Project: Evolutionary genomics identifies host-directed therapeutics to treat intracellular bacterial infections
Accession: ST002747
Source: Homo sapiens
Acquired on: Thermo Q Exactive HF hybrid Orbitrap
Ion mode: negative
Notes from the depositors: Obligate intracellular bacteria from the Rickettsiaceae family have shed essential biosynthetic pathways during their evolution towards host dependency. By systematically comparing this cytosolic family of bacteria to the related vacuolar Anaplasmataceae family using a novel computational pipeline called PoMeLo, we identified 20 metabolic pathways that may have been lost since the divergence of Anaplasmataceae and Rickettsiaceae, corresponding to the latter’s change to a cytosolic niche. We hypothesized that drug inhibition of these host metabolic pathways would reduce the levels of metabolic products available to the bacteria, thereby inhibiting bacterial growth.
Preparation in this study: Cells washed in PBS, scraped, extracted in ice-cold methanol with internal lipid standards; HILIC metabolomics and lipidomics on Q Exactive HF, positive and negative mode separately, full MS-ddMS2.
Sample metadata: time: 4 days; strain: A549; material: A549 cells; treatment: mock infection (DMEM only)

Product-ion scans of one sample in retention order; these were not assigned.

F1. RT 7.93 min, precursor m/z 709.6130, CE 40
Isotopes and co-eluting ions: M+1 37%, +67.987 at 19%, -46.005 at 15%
top (over 50%) at m/z 61.9871.
low (up to 5%) at m/z 59.0128.

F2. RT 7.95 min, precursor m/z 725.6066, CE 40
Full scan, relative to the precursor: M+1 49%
top (over 50%) at m/z 61.9870.

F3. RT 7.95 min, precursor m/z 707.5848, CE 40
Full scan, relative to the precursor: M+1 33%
top (over 50%) at m/z 59.0126.
high (20 to 50%) at m/z 647.6183.
mid (5 to 20%) at m/z 301.7699; 301.8088; 390.3736; 391.3775.
low (up to 5%) at m/z 61.9871; 180.9248.

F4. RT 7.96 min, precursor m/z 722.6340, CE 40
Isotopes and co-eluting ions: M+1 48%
top (over 50%) at m/z 61.9871; 662.6083.
high (20 to 50%) at m/z 301.7844.
mid (5 to 20%) at m/z 75.0076; 207.1743; 337.3470; 366.2725; 576.1936.

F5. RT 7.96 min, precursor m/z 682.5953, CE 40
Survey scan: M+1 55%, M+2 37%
top (over 50%) at m/z 59.0125.
high (20 to 50%) at m/z 301.7757.
mid (5 to 20%) at m/z 67.2318; 70.2807; 165.6596; 243.1250; 253.6897.

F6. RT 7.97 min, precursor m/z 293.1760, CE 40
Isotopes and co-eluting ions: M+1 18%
top (over 50%) at m/z 220.1466; 221.1543; 236.1052.
high (20 to 50%) at m/z 193.1590; 293.1763.
mid (5 to 20%) at m/z 96.9592; 136.0885; 192.1155; 205.1229; 249.1866.

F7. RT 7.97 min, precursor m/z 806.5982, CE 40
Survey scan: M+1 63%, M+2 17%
top (over 50%) at m/z 115.9196.
high (20 to 50%) at m/z 158.9745.
mid (5 to 20%) at m/z 100.9327; 301.7835.

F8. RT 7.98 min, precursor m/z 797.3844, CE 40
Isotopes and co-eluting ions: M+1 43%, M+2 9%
top (over 50%) at m/z 61.9871.
mid (5 to 20%) at m/z 301.7756.

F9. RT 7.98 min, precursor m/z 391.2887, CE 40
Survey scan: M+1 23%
top (over 50%) at m/z 59.0125.

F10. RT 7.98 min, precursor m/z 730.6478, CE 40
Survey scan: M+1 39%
top (over 50%) at m/z 83.0238.

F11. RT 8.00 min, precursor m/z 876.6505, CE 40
top (over 50%) at m/z 78.9578.
high (20 to 50%) at m/z 168.0421; 303.2328; 802.6898.
mid (5 to 20%) at m/z 61.9870; 301.7732; 393.3737.

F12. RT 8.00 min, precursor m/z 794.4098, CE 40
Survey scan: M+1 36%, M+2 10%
top (over 50%) at m/z 59.0125.
mid (5 to 20%) at m/z 301.7943.

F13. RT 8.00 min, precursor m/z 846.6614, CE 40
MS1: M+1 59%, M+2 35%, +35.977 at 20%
top (over 50%) at m/z 69.9455; 143.8879; 176.0473; 270.1899; 324.0729; 365.8842; 846.6667.

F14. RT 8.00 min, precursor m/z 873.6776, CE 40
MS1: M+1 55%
top (over 50%) at m/z 61.9871.
mid (5 to 20%) at m/z 78.9579.

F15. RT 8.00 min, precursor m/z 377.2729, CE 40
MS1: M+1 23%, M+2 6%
top (over 50%) at m/z 301.7744.
high (20 to 50%) at m/z 63.2979; 66.2862; 72.4637; 90.2853; 111.3283; 136.6062; 152.7019; 229.0944; 374.9682.

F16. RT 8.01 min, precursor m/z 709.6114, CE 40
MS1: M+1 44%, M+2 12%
top (over 50%) at m/z 61.9871.

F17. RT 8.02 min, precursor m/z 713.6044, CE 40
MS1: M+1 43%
top (over 50%) at m/z 61.9870.

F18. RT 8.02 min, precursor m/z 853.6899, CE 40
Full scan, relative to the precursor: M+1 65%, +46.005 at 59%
top (over 50%) at m/z 71.0128; 281.2484; 282.2529; 648.6314; 810.6785.
high (20 to 50%) at m/z 78.9581; 89.0235; 101.0236; 301.7939; 391.3599.

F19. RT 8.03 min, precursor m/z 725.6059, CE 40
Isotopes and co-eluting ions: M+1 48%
top (over 50%) at m/z 61.9871.

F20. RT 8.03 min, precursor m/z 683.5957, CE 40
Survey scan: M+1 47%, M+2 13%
top (over 50%) at m/z 61.9871.

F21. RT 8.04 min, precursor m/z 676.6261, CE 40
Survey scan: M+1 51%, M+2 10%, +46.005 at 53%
top (over 50%) at m/z 61.9871; 301.8035; 676.6251.
high (20 to 50%) at m/z 139.9433; 640.5881.

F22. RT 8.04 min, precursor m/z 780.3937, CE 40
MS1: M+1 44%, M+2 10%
top (over 50%) at m/z 61.9870; 115.9197.
high (20 to 50%) at m/z 158.9745.
mid (5 to 20%) at m/z 68.0608; 72.9922; 211.8176; 249.7895; 301.7999; 525.2401.

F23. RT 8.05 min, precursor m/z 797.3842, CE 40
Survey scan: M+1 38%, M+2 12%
top (over 50%) at m/z 61.9870.
low (up to 5%) at m/z 301.7963.

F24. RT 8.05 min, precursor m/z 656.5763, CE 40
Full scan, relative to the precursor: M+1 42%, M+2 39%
top (over 50%) at m/z 298.1096; 301.8015; 438.3644; 500.0032.

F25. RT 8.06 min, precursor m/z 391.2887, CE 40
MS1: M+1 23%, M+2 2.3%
top (over 50%) at m/z 59.0125.

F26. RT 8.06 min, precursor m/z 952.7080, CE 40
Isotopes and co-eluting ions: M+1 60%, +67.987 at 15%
top (over 50%) at m/z 141.0159.
mid (5 to 20%) at m/z 301.7852; 810.6851.
low (up to 5%) at m/z 391.1261.

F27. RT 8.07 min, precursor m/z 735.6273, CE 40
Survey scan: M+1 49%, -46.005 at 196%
top (over 50%) at m/z 61.9870.
mid (5 to 20%) at m/z 83.0241; 88.0027.
low (up to 5%) at m/z 68.9947; 112.9845.

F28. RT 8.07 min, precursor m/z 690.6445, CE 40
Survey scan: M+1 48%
top (over 50%) at m/z 59.0125.
mid (5 to 20%) at m/z 301.8017; 630.6234.

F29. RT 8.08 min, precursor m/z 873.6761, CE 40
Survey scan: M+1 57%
top (over 50%) at m/z 61.9871.
mid (5 to 20%) at m/z 78.9578; 813.6862.
low (up to 5%) at m/z 168.0423.

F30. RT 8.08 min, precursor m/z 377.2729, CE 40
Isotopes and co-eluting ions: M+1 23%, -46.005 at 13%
top (over 50%) at m/z 301.7953.
high (20 to 50%) at m/z 117.4429; 201.9029.
mid (5 to 20%) at m/z 50.6339; 59.4142; 77.6341; 100.1550.

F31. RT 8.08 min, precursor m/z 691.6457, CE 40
top (over 50%) at m/z 59.0125.
mid (5 to 20%) at m/z 60.0161; 301.7955; 631.6286.

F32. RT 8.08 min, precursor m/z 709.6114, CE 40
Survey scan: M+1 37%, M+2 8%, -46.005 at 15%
top (over 50%) at m/z 61.9871.

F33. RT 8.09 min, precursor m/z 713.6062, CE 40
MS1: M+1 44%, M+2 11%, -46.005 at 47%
top (over 50%) at m/z 61.9871.

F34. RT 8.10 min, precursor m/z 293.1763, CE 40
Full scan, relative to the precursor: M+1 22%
top (over 50%) at m/z 220.1463; 221.1543; 236.1051.
high (20 to 50%) at m/z 136.0884; 192.1150; 193.1593; 293.1768.
mid (5 to 20%) at m/z 96.9593; 205.1234; 249.1854.

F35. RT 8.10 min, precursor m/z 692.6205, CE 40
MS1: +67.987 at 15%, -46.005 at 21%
top (over 50%) at m/z 646.6151.
high (20 to 50%) at m/z 59.0126.
mid (5 to 20%) at m/z 94.9681; 215.8224; 235.2068; 301.7893; 390.3716; 392.3915.

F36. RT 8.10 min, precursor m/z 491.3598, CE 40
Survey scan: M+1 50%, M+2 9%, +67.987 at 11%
top (over 50%) at m/z 73.6769; 293.8719; 301.7938.

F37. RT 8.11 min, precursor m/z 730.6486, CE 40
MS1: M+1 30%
top (over 50%) at m/z 83.0238.
low (up to 5%) at m/z 301.7947.

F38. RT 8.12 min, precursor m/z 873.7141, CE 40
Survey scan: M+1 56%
top (over 50%) at m/z 78.9579; 813.6862.
high (20 to 50%) at m/z 61.9871; 168.0423.

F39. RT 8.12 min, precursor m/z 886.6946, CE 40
top (over 50%) at m/z 78.9580; 281.2495; 301.7833; 337.3114; 365.3423; 812.6559.
high (20 to 50%) at m/z 61.9873; 301.8212.
mid (5 to 20%) at m/z 362.4145; 525.5765.

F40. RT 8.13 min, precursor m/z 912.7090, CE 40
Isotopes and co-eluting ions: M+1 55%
top (over 50%) at m/z 365.3438; 391.3586; 838.6649.
high (20 to 50%) at m/z 78.9579; 83.0237; 265.1481; 301.7758; 305.2481; 363.3271.
mid (5 to 20%) at m/z 96.9596.

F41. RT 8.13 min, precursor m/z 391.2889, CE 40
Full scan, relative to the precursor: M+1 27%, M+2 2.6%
top (over 50%) at m/z 59.0125.

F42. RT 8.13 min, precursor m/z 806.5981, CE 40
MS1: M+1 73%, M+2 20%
top (over 50%) at m/z 115.9195.
high (20 to 50%) at m/z 158.9744.
mid (5 to 20%) at m/z 100.9324.

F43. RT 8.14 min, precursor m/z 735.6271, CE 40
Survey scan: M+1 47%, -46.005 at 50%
top (over 50%) at m/z 61.9870.
mid (5 to 20%) at m/z 88.0028.

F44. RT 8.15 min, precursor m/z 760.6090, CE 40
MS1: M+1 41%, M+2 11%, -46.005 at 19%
top (over 50%) at m/z 68.9944; 112.9844.
mid (5 to 20%) at m/z 61.9871; 83.0237; 138.0237; 283.2650; 301.7713; 301.8131; 673.4958; 683.7010.

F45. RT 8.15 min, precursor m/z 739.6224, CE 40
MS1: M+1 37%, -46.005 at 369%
top (over 50%) at m/z 61.9870.

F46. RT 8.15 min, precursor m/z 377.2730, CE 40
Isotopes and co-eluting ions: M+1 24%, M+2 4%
top (over 50%) at m/z 301.7834.
high (20 to 50%) at m/z 95.1285; 130.0881; 276.3291.

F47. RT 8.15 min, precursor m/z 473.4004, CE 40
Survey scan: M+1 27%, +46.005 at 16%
top (over 50%) at m/z 473.3993.
mid (5 to 20%) at m/z 59.0021; 102.0062; 213.0840; 301.7950.

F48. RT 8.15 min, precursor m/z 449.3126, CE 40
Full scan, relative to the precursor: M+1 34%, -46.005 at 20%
top (over 50%) at m/z 63.9958; 99.0498; 301.7833; 363.0398.

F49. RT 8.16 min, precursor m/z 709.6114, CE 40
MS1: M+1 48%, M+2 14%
top (over 50%) at m/z 61.9871.

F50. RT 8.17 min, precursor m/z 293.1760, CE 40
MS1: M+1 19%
top (over 50%) at m/z 220.1464; 221.1543; 236.1052.
high (20 to 50%) at m/z 136.0882; 193.1591; 293.1767.
mid (5 to 20%) at m/z 96.9588; 192.1149; 205.1230; 249.1856.

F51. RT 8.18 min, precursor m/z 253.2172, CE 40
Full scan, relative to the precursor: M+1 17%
top (over 50%) at m/z 253.2172.
low (up to 5%) at m/z 63.3029.

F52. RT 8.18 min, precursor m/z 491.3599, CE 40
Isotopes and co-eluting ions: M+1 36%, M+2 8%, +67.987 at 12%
top (over 50%) at m/z 301.7897.
mid (5 to 20%) at m/z 51.0453; 105.0460; 147.8120; 349.9178; 361.2299.

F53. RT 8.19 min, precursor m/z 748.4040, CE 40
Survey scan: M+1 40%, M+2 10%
top (over 50%) at m/z 423.4210.
high (20 to 50%) at m/z 748.4037.

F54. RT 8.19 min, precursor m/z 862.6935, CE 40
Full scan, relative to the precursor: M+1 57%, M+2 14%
top (over 50%) at m/z 255.2330; 339.3285; 788.6609.
high (20 to 50%) at m/z 301.7984; 311.2983.
mid (5 to 20%) at m/z 78.9582; 108.0995; 199.8943; 256.0042; 643.1621.

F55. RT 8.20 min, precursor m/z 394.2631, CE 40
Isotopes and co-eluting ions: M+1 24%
top (over 50%) at m/z 61.9870.
high (20 to 50%) at m/z 59.0129; 301.7836.
mid (5 to 20%) at m/z 133.0722; 192.0295; 286.1002.

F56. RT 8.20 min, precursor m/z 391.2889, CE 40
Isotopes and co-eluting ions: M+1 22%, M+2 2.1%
top (over 50%) at m/z 59.0125.
mid (5 to 20%) at m/z 301.7941.

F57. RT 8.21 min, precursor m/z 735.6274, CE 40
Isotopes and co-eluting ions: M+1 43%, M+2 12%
top (over 50%) at m/z 61.9870.
low (up to 5%) at m/z 301.8050.

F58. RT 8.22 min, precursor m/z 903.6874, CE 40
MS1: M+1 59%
top (over 50%) at m/z 78.9578; 843.6916.
high (20 to 50%) at m/z 168.0425; 301.7945.
mid (5 to 20%) at m/z 63.9219; 682.4152.

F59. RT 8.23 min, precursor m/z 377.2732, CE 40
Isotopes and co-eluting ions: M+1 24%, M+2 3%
top (over 50%) at m/z 301.7991.
high (20 to 50%) at m/z 51.3860; 67.7110; 70.4175; 109.2582; 110.0028; 151.1980; 172.4908; 273.3730.

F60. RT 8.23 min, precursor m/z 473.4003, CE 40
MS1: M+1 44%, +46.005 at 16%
top (over 50%) at m/z 473.3998.
mid (5 to 20%) at m/z 61.9873; 240.0742; 250.0314; 301.7790; 301.8125.

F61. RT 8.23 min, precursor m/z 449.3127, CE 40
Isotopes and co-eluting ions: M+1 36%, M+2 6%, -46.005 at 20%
top (over 50%) at m/z 301.7875.
high (20 to 50%) at m/z 65.2709; 144.2895; 147.6424; 262.1835; 383.7409.

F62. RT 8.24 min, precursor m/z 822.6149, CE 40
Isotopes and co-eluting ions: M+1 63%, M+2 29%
top (over 50%) at m/z 61.9871.
mid (5 to 20%) at m/z 301.7837.

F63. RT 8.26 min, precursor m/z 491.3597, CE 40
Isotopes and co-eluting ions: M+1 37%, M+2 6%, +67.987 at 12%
top (over 50%) at m/z 301.7768.
mid (5 to 20%) at m/z 62.8928; 99.8739; 148.0552.

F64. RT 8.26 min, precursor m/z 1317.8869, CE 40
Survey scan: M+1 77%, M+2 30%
top (over 50%) at m/z 253.2172; 1317.8864.
high (20 to 50%) at m/z 152.9951; 227.2015; 389.2108; 617.4222; 643.4358.
mid (5 to 20%) at m/z 96.9687; 281.2505; 301.7996.

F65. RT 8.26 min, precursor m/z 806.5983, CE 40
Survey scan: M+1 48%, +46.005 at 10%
top (over 50%) at m/z 115.9194.
high (20 to 50%) at m/z 158.9743.
mid (5 to 20%) at m/z 301.7994; 347.0744; 409.3020.
low (up to 5%) at m/z 205.9507; 216.1327; 224.1946; 653.1412; 785.3260.

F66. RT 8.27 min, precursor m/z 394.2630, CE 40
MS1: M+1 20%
top (over 50%) at m/z 61.9870; 301.7852.
high (20 to 50%) at m/z 78.0503; 136.0012.
mid (5 to 20%) at m/z 74.9510; 78.0456; 95.9408; 173.1376; 261.1569.

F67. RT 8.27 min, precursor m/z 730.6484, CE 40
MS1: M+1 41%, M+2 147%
top (over 50%) at m/z 83.0240.
high (20 to 50%) at m/z 61.9871; 301.8031.
mid (5 to 20%) at m/z 333.8271.
low (up to 5%) at m/z 64.9103; 78.0539; 100.0208; 131.0248; 146.0095; 471.4245.

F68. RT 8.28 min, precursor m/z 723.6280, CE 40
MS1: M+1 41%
top (over 50%) at m/z 61.9871.

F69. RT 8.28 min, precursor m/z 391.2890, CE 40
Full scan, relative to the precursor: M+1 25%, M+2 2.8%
top (over 50%) at m/z 59.0125.

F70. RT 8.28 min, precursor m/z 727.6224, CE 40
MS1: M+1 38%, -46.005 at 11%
top (over 50%) at m/z 61.9870.
mid (5 to 20%) at m/z 301.7671; 301.8085.
low (up to 5%) at m/z 138.8386; 453.3036.

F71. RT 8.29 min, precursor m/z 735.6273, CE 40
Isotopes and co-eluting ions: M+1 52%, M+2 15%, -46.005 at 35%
top (over 50%) at m/z 61.9871.
mid (5 to 20%) at m/z 88.0029.

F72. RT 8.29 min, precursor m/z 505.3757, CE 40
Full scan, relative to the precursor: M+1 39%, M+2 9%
top (over 50%) at m/z 59.0125.
mid (5 to 20%) at m/z 301.8063; 445.3539.

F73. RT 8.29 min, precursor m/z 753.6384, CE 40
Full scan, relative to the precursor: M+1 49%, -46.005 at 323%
top (over 50%) at m/z 61.9870.
mid (5 to 20%) at m/z 301.7978.

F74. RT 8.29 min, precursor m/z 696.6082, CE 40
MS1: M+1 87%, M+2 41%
top (over 50%) at m/z 75.8718; 83.0240; 115.0221; 155.0316; 301.7881; 341.2016; 388.1673; 472.9807; 480.8972; 547.1843.

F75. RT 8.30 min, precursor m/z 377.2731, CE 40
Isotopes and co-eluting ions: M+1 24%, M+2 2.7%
top (over 50%) at m/z 301.7797.
high (20 to 50%) at m/z 69.1890; 92.6492; 162.6082; 170.0264; 257.6680; 301.8135.

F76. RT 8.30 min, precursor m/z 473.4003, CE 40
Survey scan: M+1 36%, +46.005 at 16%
top (over 50%) at m/z 473.3986.
mid (5 to 20%) at m/z 58.0103; 173.1832; 223.0218; 285.9206; 301.1957; 301.8130; 369.2616.

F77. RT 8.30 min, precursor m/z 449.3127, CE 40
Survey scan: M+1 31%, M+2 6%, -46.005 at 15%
top (over 50%) at m/z 54.9325; 73.8962; 138.1501; 186.8681; 202.9879; 301.7867; 335.2386; 389.1400.

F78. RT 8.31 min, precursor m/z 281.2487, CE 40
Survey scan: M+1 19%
top (over 50%) at m/z 281.2485.
low (up to 5%) at m/z 73.0284.

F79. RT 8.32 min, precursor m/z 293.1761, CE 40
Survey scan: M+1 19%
top (over 50%) at m/z 220.1466; 221.1544; 236.1050.
high (20 to 50%) at m/z 192.1142; 193.1593; 293.1766.
mid (5 to 20%) at m/z 96.9589; 136.0882; 177.0913; 249.1855.

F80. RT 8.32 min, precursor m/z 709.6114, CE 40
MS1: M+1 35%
top (over 50%) at m/z 61.9870.

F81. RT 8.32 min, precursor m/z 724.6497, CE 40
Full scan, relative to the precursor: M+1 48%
top (over 50%) at m/z 61.9871; 664.6257.
mid (5 to 20%) at m/z 301.7831; 337.3468.
low (up to 5%) at m/z 237.2217; 365.3426.

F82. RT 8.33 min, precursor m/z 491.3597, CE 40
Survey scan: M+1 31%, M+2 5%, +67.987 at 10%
top (over 50%) at m/z 301.7773.
high (20 to 50%) at m/z 97.9201; 220.8777; 311.0584.

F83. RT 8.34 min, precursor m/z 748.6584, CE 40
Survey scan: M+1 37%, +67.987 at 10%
top (over 50%) at m/z 83.0239.
mid (5 to 20%) at m/z 68.9945; 112.9844.

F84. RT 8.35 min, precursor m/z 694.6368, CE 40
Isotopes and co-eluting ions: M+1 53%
top (over 50%) at m/z 59.0125; 634.6153.
high (20 to 50%) at m/z 378.3730.
mid (5 to 20%) at m/z 237.2234; 301.7756; 335.3322.
low (up to 5%) at m/z 301.8191; 392.3913; 648.6319.

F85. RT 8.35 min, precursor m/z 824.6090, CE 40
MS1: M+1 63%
top (over 50%) at m/z 115.9195.
high (20 to 50%) at m/z 158.9744.
mid (5 to 20%) at m/z 61.9871; 100.9328.
low (up to 5%) at m/z 59.0127; 301.7698; 301.8083.

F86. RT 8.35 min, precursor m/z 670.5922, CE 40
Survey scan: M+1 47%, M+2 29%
top (over 50%) at m/z 301.7870.
high (20 to 50%) at m/z 58.9263; 81.1078; 133.9912; 309.7379; 650.0169; 656.9022.

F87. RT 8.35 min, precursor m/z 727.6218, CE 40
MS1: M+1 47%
top (over 50%) at m/z 61.9871.

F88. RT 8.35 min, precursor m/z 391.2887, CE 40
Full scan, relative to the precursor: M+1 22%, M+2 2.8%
top (over 50%) at m/z 59.0125.
low (up to 5%) at m/z 301.7779.

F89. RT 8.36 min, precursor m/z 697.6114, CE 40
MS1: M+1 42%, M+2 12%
top (over 50%) at m/z 61.9871.

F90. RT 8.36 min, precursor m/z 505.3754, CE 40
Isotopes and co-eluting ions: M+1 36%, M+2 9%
top (over 50%) at m/z 59.0125.
mid (5 to 20%) at m/z 301.8074; 445.3537.

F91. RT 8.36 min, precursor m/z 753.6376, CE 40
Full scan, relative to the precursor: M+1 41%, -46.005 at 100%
top (over 50%) at m/z 61.9870.
high (20 to 50%) at m/z 88.0028.
mid (5 to 20%) at m/z 301.7694; 301.8117.

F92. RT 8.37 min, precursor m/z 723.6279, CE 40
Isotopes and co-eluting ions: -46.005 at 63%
top (over 50%) at m/z 61.9871.
mid (5 to 20%) at m/z 57.9746; 88.0030; 301.8126.
low (up to 5%) at m/z 301.7699.

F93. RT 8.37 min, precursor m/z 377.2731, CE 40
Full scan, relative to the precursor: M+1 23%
top (over 50%) at m/z 301.7747; 301.8167.
high (20 to 50%) at m/z 58.1333; 107.4985.

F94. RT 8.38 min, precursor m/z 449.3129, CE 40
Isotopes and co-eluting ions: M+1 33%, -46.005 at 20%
top (over 50%) at m/z 51.0164; 60.9619; 65.0932; 66.0379; 100.9681; 186.1278; 203.1169; 301.8042; 322.0165; 334.3715.

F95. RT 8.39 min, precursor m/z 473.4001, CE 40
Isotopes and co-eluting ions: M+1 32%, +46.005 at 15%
top (over 50%) at m/z 473.3992.
mid (5 to 20%) at m/z 72.9895; 151.9615; 267.2692; 301.7933; 324.7440.

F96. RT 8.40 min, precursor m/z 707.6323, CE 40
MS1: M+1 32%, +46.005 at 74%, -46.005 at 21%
top (over 50%) at m/z 664.6263.
high (20 to 50%) at m/z 61.9873; 337.3480.
mid (5 to 20%) at m/z 89.0568; 136.0042; 301.7942; 352.1765; 374.8306; 541.8676.

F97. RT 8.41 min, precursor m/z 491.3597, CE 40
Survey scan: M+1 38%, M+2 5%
top (over 50%) at m/z 55.2539; 66.7878; 71.0865; 301.8023.

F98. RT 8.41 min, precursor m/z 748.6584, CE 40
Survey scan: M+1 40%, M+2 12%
top (over 50%) at m/z 83.0240.
mid (5 to 20%) at m/z 68.9946; 112.9847.
low (up to 5%) at m/z 301.7976.

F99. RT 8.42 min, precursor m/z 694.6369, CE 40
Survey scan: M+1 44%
top (over 50%) at m/z 59.0125; 634.6147.
high (20 to 50%) at m/z 301.8018.
mid (5 to 20%) at m/z 99.9922; 335.3316; 352.3612; 378.3752; 392.3907; 648.6245.
low (up to 5%) at m/z 188.9702.

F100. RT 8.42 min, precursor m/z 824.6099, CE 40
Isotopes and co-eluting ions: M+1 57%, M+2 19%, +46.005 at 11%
top (over 50%) at m/z 115.9195.
high (20 to 50%) at m/z 61.9870; 158.9744.
mid (5 to 20%) at m/z 100.9328.
low (up to 5%) at m/z 301.8049.
